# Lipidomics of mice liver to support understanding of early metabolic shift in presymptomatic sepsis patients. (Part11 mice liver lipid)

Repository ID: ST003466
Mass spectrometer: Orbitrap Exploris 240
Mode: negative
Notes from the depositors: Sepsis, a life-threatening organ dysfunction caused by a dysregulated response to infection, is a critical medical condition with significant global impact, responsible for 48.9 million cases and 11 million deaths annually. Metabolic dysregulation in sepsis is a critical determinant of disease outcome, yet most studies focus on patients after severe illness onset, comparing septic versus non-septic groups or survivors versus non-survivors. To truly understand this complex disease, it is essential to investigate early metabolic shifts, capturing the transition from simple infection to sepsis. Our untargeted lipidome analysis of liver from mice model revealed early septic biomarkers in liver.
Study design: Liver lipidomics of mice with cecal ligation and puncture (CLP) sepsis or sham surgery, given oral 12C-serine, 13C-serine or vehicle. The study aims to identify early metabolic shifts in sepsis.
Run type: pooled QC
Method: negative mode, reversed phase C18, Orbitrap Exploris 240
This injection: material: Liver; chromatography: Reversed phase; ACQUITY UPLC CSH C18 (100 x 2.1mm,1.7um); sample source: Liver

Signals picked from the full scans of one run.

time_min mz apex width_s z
12.52 1142.134 3.4e5 14 -
12.52 1064.131 1.4e5 11 -
12.53 1025.161 1.1e6 11 -
12.53 1139.153 2.3e5 10 1
12.53 901.597 2.1e5 17 -
12.53 963.270 1.7e5 9 1
12.55 1049.280 2.2e5 12 1
12.55 822.578 1.4e5 12 1
12.56 1044.127 1.4e6 14 1
12.56 1054.156 1.0e6 12 1
12.56 1036.096 8.7e5 14 1
12.56 1034.098 6.6e5 12 1
12.56 1008.237 4.6e5 12 -
12.56 855.659 4.4e5 13 -
12.56 1141.136 3.6e5 13 -
12.56 1029.157 3.5e5 10 1
12.56 1065.193 2.6e5 9 1
12.56 1064.191 2.3e5 9 -
12.56 962.564 1.9e5 16 1
12.56 1144.131 1.8e5 15 -
12.56 1096.106 1.5e5 10 -
12.56 1104.137 1.4e5 11 -
12.57 900.594 3.7e5 15 -
12.57 1063.136 2.7e5 11 -
12.60 756.554 1.5e5 12 1
12.61 829.643 1.5e5 14 -
12.65 1052.172 3.1e5 9 -
12.65 1051.173 2.7e5 9 -
12.66 570.847 2.0e5 130 -
12.69 1053.169 2.9e5 13 -
12.70 896.154 3.0e5 16 -
12.73 1102.088 1.3e6 9 1
12.73 1100.089 1.1e6 9 1
12.73 1110.118 3.8e5 3 1
12.73 205.840 2.1e5 24 -
12.74 1092.058 1.4e6 9 1
12.74 1090.060 1.0e6 9 1
12.75 1029.193 9.2e5 13 -
12.75 203.087 2.1e5 26 -
12.76 1024.178 3.5e5 14 -
12.76 1032.189 2.6e5 14 -
12.79 1008.165 2.7e5 11 -
12.79 638.834 1.6e5 124 -
12.80 794.570 3.9e5 12 1
12.83 434.872 1.6e5 152 -
12.93 610.541 2.6e5 12 1
12.97 882.622 2.4e5 16 1
12.99 1102.087 1.0e6 9 -
12.99 1110.119 2.9e5 9 1
13.00 1057.092 2.7e5 9 1
13.00 1055.166 2.3e5 9 1
13.00 1055.090 2.2e5 9 -
13.02 1056.091 2.5e5 8 -
13.03 1104.085 5.0e5 9 -
13.03 1152.019 2.4e5 6 1
13.03 248.900 1.6e5 153 -
13.03 1035.178 1.5e5 7 1
13.04 1024.178 3.4e5 7 -
13.04 1053.166 2.1e5 9 1
13.04 728.559 1.5e5 8 -
13.05 1127.172 3.0e5 9 1
13.05 1162.050 1.9e5 8 -
13.05 807.102 1.4e5 7 -
13.06 1143.138 9.3e5 8 1
13.06 879.142 7.6e5 7 -
13.06 1037.195 2.6e5 7 1
13.06 1114.133 1.7e5 7 1
13.06 321.904 1.6e5 129 -
13.07 1064.137 7.7e5 17 1
13.07 1088.154 5.4e5 5 1
13.07 377.272 1.8e5 7 -
13.08 1061.139 9.6e5 8 1
13.08 806.104 2.4e5 9 -
13.10 1232.197 5.6e5 6 1
13.10 752.341 2.7e5 5 1
13.10 1121.206 2.1e5 4 -
13.10 494.244 1.8e5 5 -
13.10 607.328 1.5e5 6 -
13.11 1230.205 6.7e5 6 -
13.11 681.511 5.1e5 5 1
13.11 1180.205 5.0e5 5 1
13.11 1151.188 4.1e5 6 -
13.11 753.473 3.8e5 5 1
13.11 1156.185 3.4e5 6 -
13.11 311.169 2.9e5 12 -
13.11 917.186 2.6e5 3 1
13.11 339.200 2.4e5 8 -
13.11 1349.135 1.9e5 3 1
13.11 1159.174 1.6e5 3 -
13.11 1192.102 1.6e5 5 -
13.11 491.359 1.5e5 3 -
13.12 1236.144 7.1e5 5 1
13.12 1290.173 3.9e5 5 -
13.12 325.184 3.7e5 10 1
13.12 1097.211 2.9e5 6 1
13.12 1293.163 2.6e5 6 -
13.12 956.121 1.7e5 6 -
13.12 297.153 1.6e5 10 -
13.12 644.850 1.4e5 12 -
13.13 684.173 3.0e5 3 -
13.15 1181.123 9.2e5 6 1
13.15 1189.159 8.6e5 10 -
13.17 953.122 1.2e6 6 -
13.17 1147.092 7.3e5 6 -
13.17 1213.251 7.2e5 5 1
13.18 1220.219 1.4e6 5 1
13.18 954.123 1.3e6 6 1
13.18 1135.250 1.1e6 6 -
13.18 877.205 7.8e5 3 1
13.18 1134.252 7.8e5 5 -
13.18 372.901 4.7e5 7 -
13.18 288.936 4.6e5 14 -
13.19 1101.113 1.5e6 4 -
13.19 935.111 1.4e6 6 -
13.19 304.914 1.2e6 166 -
13.19 201.071 1.2e6 5 -
13.19 1219.217 9.2e5 5 -
13.19 982.117 8.6e5 6 1
13.19 803.195 8.0e5 5 -
13.19 981.117 7.5e5 6 -
13.19 227.497 5.4e5 5 -
13.20 936.113 1.5e6 5 1
13.20 203.074 1.5e6 5 -
13.20 922.150 1.0e6 3 -
13.20 1198.184 7.5e5 6 -
13.20 812.542 4.2e5 6 -
13.21 1188.157 7.2e5 5 -
13.22 440.889 6.0e5 10 -
13.23 1185.734 4.9e5 4 1
13.23 991.204 3.6e5 3 -
13.24 1223.186 8.0e5 11 1
13.24 1191.158 4.9e5 5 -
13.24 662.572 3.0e5 4 -
13.25 1222.187 6.5e5 7 -
13.25 221.025 4.4e5 20 -
13.26 843.659 9.1e5 5 1
13.26 1289.171 8.7e5 12 1
13.26 1213.155 8.3e5 14 1
13.26 1211.155 6.3e5 13 1
13.26 911.647 2.6e5 3 -
13.26 1025.089 1.8e5 4 -
13.26 594.123 1.5e5 6 -
13.28 1057.226 4.4e5 5 1
13.28 862.558 4.4e5 5 1
13.28 820.585 4.1e5 3 -
13.29 1294.158 3.9e5 14 -
13.29 1091.159 3.2e5 5 -
13.29 885.632 1.7e5 5 -
13.29 235.926 1.5e5 4 -
13.29 1078.184 1.5e5 5 -
13.30 949.163 7.4e5 7 1
13.30 817.644 7.4e5 5 1
13.30 1084.182 6.3e5 3 -
13.30 972.188 5.8e5 4 -
13.30 1039.210 4.4e5 4 1
13.30 210.950 3.1e5 10 -
13.30 1035.181 2.7e5 6 -
13.30 852.656 1.7e5 3 -
13.31 1032.189 5.6e5 5 1
13.31 1160.162 2.5e5 8 -
13.31 1218.142 2.1e5 7 -
13.31 1274.245 2.0e5 3 -
13.31 341.049 1.9e5 17 -
13.32 995.079 2.5e5 8 -
13.32 299.002 2.4e5 13 -
13.32 371.066 1.8e5 7 -
13.32 1146.096 1.5e5 6 -
13.32 1242.168 1.4e5 6 -
13.34 1291.168 1.0e6 14 1
13.34 493.241 4.0e5 10 1
13.34 1099.198 3.8e5 5 1
13.34 1147.093 1.9e5 3 1
13.34 688.588 1.7e5 3 -
13.35 206.973 1.5e6 23 -
13.35 1238.158 4.6e5 15 -
13.35 1241.169 2.6e5 13 -
13.35 1043.189 2.4e5 5 -
13.35 1096.223 1.9e5 5 -
13.36 1033.160 3.4e5 3 -
13.37 1233.192 1.0e6 13 1
13.37 1235.159 4.4e5 12 1
13.37 1012.134 2.6e5 13 -
13.38 1165.213 5.2e5 3 -
13.38 256.955 3.1e5 19 -
13.38 1014.096 2.0e5 6 -
13.38 846.621 2.0e5 5 -
13.38 1110.118 1.6e5 3 -
13.39 1180.197 1.0e6 10 1
13.39 954.125 8.4e5 5 1
13.39 1093.151 7.5e5 5 1
13.39 778.575 6.2e5 5 -
13.39 770.570 6.1e5 3 -
13.39 953.123 6.0e5 6 -
13.39 1161.054 3.7e5 3 -
13.39 1122.206 2.6e5 10 -
13.39 1193.101 2.5e5 9 -
13.39 1163.135 2.2e5 5 1
13.39 1101.161 2.0e5 3 -
13.39 607.328 1.9e5 11 -
13.39 1251.191 1.7e5 9 -
13.39 1327.196 1.7e5 8 -
13.39 981.116 1.6e5 4 -
13.41 802.575 6.8e5 4 1
13.41 1101.192 2.8e5 9 -
13.41 1161.142 2.4e5 10 -
13.42 1160.055 2.7e5 5 -
13.42 1163.052 2.6e5 5 -
13.42 1295.154 2.2e5 20 -
13.42 300.902 1.7e5 8 -
13.43 1021.220 6.6e5 3 1
13.43 310.931 5.1e5 22 -
13.43 943.204 3.9e5 3 -
13.43 745.137 3.7e5 5 -
13.43 941.204 2.9e5 3 -
13.44 995.259 7.3e5 3 -
13.44 997.259 6.0e5 3 1
13.44 491.359 3.1e5 21 -
13.47 1101.089 9.2e5 5 1
13.48 1152.189 1.5e6 12 -
13.48 1154.187 1.5e6 16 1
13.48 1024.177 1.3e6 9 -
13.48 1037.196 9.9e5 3 1
13.48 1100.091 7.2e5 5 -
13.48 1185.178 6.5e5 3 1
13.48 897.153 6.4e5 3 -
13.48 1110.118 3.8e5 7 -
13.48 882.138 3.3e5 3 -
13.48 368.889 3.1e5 14 -
13.48 1125.178 2.9e5 7 1
13.48 1095.221 2.9e5 12 -
13.48 1112.117 2.9e5 5 -
13.48 1053.165 2.3e5 5 1
13.48 1328.201 2.2e5 5 -
13.49 1092.057 6.1e5 5 1
13.49 1090.060 4.9e5 5 1
13.49 248.960 4.8e5 27 -
13.49 1103.169 4.8e5 4 1
13.49 1183.201 3.4e5 12 1
13.49 1217.146 2.9e5 19 1
13.49 384.935 2.4e5 7 -
13.50 446.905 3.9e5 17 -
13.50 297.153 1.7e5 8 -
13.50 1042.194 1.7e5 4 -
13.50 238.932 1.5e5 6 -
13.51 1269.226 3.4e5 5 -
13.51 316.948 3.1e5 20 -
13.51 1325.199 2.3e5 7 -
13.51 306.919 2.2e5 14 -
13.51 1427.118 1.6e5 4 -
13.52 1265.230 5.6e5 6 -
13.52 849.111 2.4e5 5 -
13.54 833.189 8.6e5 4 1
13.54 639.127 3.8e5 3 -
13.54 820.175 3.7e5 3 -
13.55 1279.101 6.8e5 3 1
13.55 1158.174 5.0e5 12 -
13.55 1277.101 4.3e5 3 1
13.55 514.893 3.1e5 19 -
13.55 1428.121 3.0e5 4 -
13.55 461.116 2.6e5 4 -
13.56 923.149 8.2e5 3 1
13.56 1041.198 5.4e5 7 1
13.56 1174.195 4.1e5 14 -
13.57 950.164 9.8e5 4 -
13.57 949.164 8.8e5 3 -
13.57 1040.211 5.3e5 3 -
13.57 935.202 4.0e5 3 -
13.58 921.151 9.9e5 4 -
13.58 1103.185 6.1e5 8 -
13.59 1072.167 1.5e6 4 1
13.59 1071.167 1.3e6 6 -
13.59 987.633 7.9e5 4 1
13.59 936.113 7.8e5 7 -
13.59 937.110 7.8e5 6 -
13.59 227.493 4.9e5 7 -
13.60 203.074 1.1e6 5 -
13.60 993.649 8.2e5 5 -
13.60 847.645 7.9e5 5 1
13.60 1055.620 7.2e5 5 -
13.60 567.088 6.9e5 5 -
13.60 1101.270 6.5e5 6 -
13.60 1221.183 5.7e5 4 -
13.60 1205.279 5.0e5 7 -
13.61 299.044 1.4e6 3 -
13.61 1175.110 1.1e6 3 -
13.61 1287.280 8.3e5 3 -
13.61 1131.132 5.7e5 7 1
13.61 1010.131 5.6e5 8 -
13.62 227.496 6.6e5 7 -
13.62 1160.160 5.8e5 7 -
13.63 861.183 1.5e6 3 1
13.63 994.652 4.4e5 7 -
13.64 935.110 7.1e5 7 -
13.64 1011.133 7.0e5 8 1
13.64 1009.130 6.8e5 9 -
13.64 639.128 4.6e5 4 -
13.64 909.225 3.5e5 3 -
13.65 967.634 6.6e5 4 -
13.65 860.638 6.1e5 4 -
13.65 1264.176 4.7e5 5 -
13.67 1181.191 6.4e5 17 1
13.67 1381.219 3.5e5 15 -
13.67 1227.222 3.2e5 3 1
13.67 1262.180 3.2e5 5 -
13.67 1274.207 3.0e5 3 1
13.67 1186.186 2.6e5 2 1
13.67 1184.199 2.4e5 3 -
13.67 1104.183 2.2e5 5 -
13.67 889.195 2.1e5 2 -
13.67 1393.290 2.1e5 8 -
13.68 1159.238 1.1e6 4 1
13.68 1213.158 4.6e5 7 1
13.68 1254.151 3.9e5 4 1
13.68 1211.154 2.4e5 5 -
13.68 1216.155 2.3e5 8 -
13.68 1257.147 2.1e5 3 1
13.68 1416.155 1.6e5 6 -
13.69 1212.155 3.0e5 5 -
13.69 1253.150 2.6e5 4 -
13.69 249.978 1.7e5 14 -
13.69 1131.258 1.5e5 8 -
13.69 1129.262 1.5e5 3 -
13.70 1292.169 4.6e5 7 -
13.70 221.025 3.6e5 15 -
13.70 493.242 2.5e5 6 -
13.70 780.591 2.2e5 3 -
13.70 371.066 1.9e5 11 -
13.71 683.528 2.6e5 4 1
13.71 491.359 2.4e5 16 -
13.71 1326.103 2.0e5 4 -
13.72 1252.209 2.1e5 3 -
13.72 1306.209 2.0e5 14 -
13.72 1294.159 1.8e5 4 -
13.72 1440.188 1.6e5 3 -
13.73 1065.222 1.0e6 3 1
13.73 1206.062 6.0e5 4 1
13.73 1205.061 5.0e5 5 -
13.73 1252.069 4.0e5 5 1
13.73 1251.067 2.4e5 7 -
13.73 1386.166 1.7e5 5 1
13.73 1363.175 1.5e5 5 -
13.74 1295.108 3.2e5 5 1
13.74 1379.221 2.6e5 14 -
13.74 1440.075 2.2e5 3 1
13.74 1084.148 1.8e5 4 -
13.75 1338.068 4.0e5 3 1
13.75 1427.119 3.6e5 12 -
13.75 1085.217 2.7e5 5 1
13.75 1337.067 2.4e5 6 -
13.75 1329.198 2.4e5 14 -
13.75 1325.303 1.5e5 5 -
13.76 1030.158 1.2e6 4 1
13.76 861.183 8.2e5 4 1
13.76 661.110 5.7e5 4 1
13.76 964.211 5.6e5 5 -
13.76 977.231 5.6e5 5 -
13.76 1174.201 3.7e5 8 -
13.76 377.273 1.8e5 15 -
13.76 300.902 1.7e5 15 -
13.76 1027.245 1.6e5 3 -
13.76 421.226 1.6e5 12 -
13.77 1155.186 1.3e6 6 1
13.77 521.083 7.4e5 5 1
13.77 978.232 5.7e5 5 1
13.77 1192.100 4.3e5 8 1
13.77 1181.206 4.2e5 5 1
13.77 1191.099 3.2e5 9 -
13.77 1185.183 3.1e5 6 -
13.77 1255.109 3.0e5 5 -
13.77 1253.109 2.1e5 4 -
13.77 1042.123 2.1e5 3 -
13.77 1040.122 1.7e5 3 1
13.77 1123.209 1.6e5 3 -
13.77 1027.257 1.5e5 6 -
13.77 1353.113 1.5e5 7 -
13.78 877.126 5.7e5 3 1
13.78 256.955 2.9e5 15 -
13.78 709.543 2.0e5 3 -
13.78 232.915 1.9e5 13 -
13.78 976.233 1.6e5 3 -
13.80 949.163 1.3e6 6 -
13.80 950.164 1.2e6 6 1
13.80 1075.188 3.6e5 6 1
13.80 756.591 1.6e5 3 -
13.80 1441.185 1.5e5 13 1
13.81 1040.215 9.7e5 5 1
13.81 1039.215 8.9e5 6 -
13.81 772.586 4.0e5 4 1
13.81 787.074 2.2e5 5 1
13.81 677.565 1.7e5 3 -
13.81 452.922 1.6e5 14 -
13.82 654.560 1.2e6 4 -
13.82 655.563 9.4e5 4 1
13.82 628.544 6.5e5 4 1
13.82 1323.110 3.8e5 4 1
13.82 732.576 3.2e5 3 -
13.82 384.935 2.3e5 9 -
13.83 1387.166 2.1e5 5 -
13.84 1145.095 1.2e6 5 1
13.84 567.088 9.5e5 4 1
